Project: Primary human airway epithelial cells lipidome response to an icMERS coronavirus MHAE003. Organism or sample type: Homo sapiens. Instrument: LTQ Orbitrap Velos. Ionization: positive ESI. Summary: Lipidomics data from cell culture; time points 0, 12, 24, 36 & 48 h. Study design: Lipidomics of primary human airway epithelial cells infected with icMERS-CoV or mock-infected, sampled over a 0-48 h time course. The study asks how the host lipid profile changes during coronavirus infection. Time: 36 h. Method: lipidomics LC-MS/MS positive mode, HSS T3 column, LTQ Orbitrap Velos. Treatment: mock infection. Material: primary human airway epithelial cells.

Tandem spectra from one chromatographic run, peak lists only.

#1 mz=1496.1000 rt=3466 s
Ion m/z | 184.073 | 185.077 | 363.291 | 603.527 | 604.511 | 1163.025 | 1247.307 | 1261.065 | 1298.173 | 1299.103
intensity | 100 | 12 | 6 | 10 | 5 | 9 | 7 | 5 | 6 | 11

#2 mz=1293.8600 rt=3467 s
Ion m/z | 676.786 | 866.420 | 896.005 | 974.126 | 1116.005 | 1220.742 | 1236.159 | 1247.255 | 1262.024 | 1276.497
intensity | 41 | 52 | 38 | 43 | 48 | 54 | 41 | 40 | 49 | 100

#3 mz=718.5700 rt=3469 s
Ion m/z | 184.121 | 184.829 | 478.482 | 577.725
intensity | 100 | 4 | 10 | 76

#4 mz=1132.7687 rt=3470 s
Ion m/z | 557.876 | 628.710 | 646.611 | 808.979 | 971.058 | 1020.243 | 1021.225 | 1071.455 | 1115.273 | 1124.170
intensity | 22 | 89 | 47 | 27 | 64 | 41 | 100 | 22 | 71 | 25

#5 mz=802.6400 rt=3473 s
Ion m/z | 184.120 | 185.027 | 453.525 | 499.515 | 603.800 | 617.843 | 661.792 | 744.206 | 744.863 | 784.874
intensity | 100 | 22 | 11 | 12 | 11 | 21 | 34 | 25 | 93 | 63

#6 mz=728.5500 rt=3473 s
Ion m/z | 364.432 | 365.418 | 366.379 | 388.427 | 389.422 | 390.432 | 391.434 | 587.756 | 709.815 | 710.796
intensity | 75 | 61 | 14 | 7 | 9 | 27 | 22 | 100 | 25 | 17

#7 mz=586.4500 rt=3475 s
Ion m/z | 296.331 | 297.335 | 441.449 | 455.463 | 473.317 | 474.320 | 530.383 | 539.556 | 567.590 | 586.445
intensity | 26 | 32 | 36 | 20 | 22 | 85 | 100 | 17 | 40 | 39

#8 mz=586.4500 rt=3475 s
Ion m/z | 455.651 | 474.488 | 483.660 | 511.755 | 525.723 | 529.587 | 530.563 | 539.792 | 567.789 | 568.757
intensity | 5 | 7 | 3 | 4 | 3 | 21 | 100 | 4 | 36 | 17

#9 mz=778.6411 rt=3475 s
Ion m/z | 121.101 | 184.073 | 185.077 | 186.077 | 187.081 | 218.058 | 246.089 | 265.251 | 391.320 | 637.511
intensity | 3 | 100 | 32 | 28 | 7 | 10 | 4 | 3 | 3 | 2

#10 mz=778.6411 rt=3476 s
Ion m/z | 184.148 | 185.110 | 218.119 | 593.860 | 619.682 | 637.770 | 720.891 | 735.810 | 759.954 | 760.842
intensity | 27 | 6 | 5 | 13 | 8 | 100 | 11 | 12 | 6 | 39

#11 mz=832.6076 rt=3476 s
Ion m/z | 228.139 | 246.197 | 247.029 | 339.419 | 494.518 | 566.525 | 568.587 | 814.934
intensity | 3 | 100 | 6 | 3 | 64 | 5 | 2 | 21

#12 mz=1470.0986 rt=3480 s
Ion m/z | 364.319 | 365.391 | 603.739 | 604.736 | 726.731 | 727.782 | 744.776 | 745.836 | 770.863 | 968.198
intensity | 21 | 8 | 100 | 92 | 41 | 47 | 66 | 68 | 8 | 25
